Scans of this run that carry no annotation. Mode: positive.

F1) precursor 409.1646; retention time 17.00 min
strong (>30%): 409.1664
medium (5-30%): 244.9476 351.1644 351.1988

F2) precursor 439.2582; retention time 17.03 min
strong (>30%): 439.2606
medium (5-30%): 59.0601 183.0183 351.0798 357.1417 381.2017 381.2100 381.2431

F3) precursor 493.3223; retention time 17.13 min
strong (>30%): 435.2534 435.2652 435.2741 493.3182
medium (5-30%): 435.2446 435.2888

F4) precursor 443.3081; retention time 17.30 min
strong (>30%): 443.3059 443.3119
medium (5-30%): 59.0621 59.0664 301.1479 385.1455

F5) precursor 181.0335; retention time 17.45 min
strong (>30%): 122.9705 122.9737 139.9937 139.9987 181.0300 181.0357
medium (5-30%): 139.9669 163.9631 163.9939

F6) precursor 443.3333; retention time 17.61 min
strong (>30%): 443.3319
medium (5-30%): 59.0600 59.0655 164.9904 301.1427 385.1865 385.2087 399.1507

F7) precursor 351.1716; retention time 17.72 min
strong (>30%): 186.9939 268.9914 268.9983 269.0053 269.0308 351.1716

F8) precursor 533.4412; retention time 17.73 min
strong (>30%): 516.3991 516.4120 516.4184 516.4248 516.4313 516.4377 533.4419 533.4484
medium (5-30%): 143.0119 329.2061 330.2144

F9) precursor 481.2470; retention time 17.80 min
strong (>30%): 481.2488
medium (5-30%): 423.2494

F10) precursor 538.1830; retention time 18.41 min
strong (>30%): 538.1777
medium (5-30%): 221.0863 282.0561 283.0465 505.0928 505.1087 521.1266 521.1525

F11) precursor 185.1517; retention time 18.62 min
strong (>30%): 84.0798 102.0050 124.9903 125.0251 126.0890 143.9920 144.0225 144.0598 144.9277 167.1041 167.1535 170.1055 185.1554

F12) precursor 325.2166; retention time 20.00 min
strong (>30%): 325.2148
medium (5-30%): 88.1150 266.1608 280.1495 280.1637 280.9565

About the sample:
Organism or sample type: Homo sapiens
Preparation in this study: Plasma lipid extraction; UPLC (ACQUITY H-Class) coupled to TripleTOF 5600 mass spectrometer.
Sample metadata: material: plasma; clinical group: cervical intraepithelial neoplasia grade 1
Study: Comparable plasma lipid changes in patients with high-grade cervical intraepithelial neoplasia and patients with cervical cancer
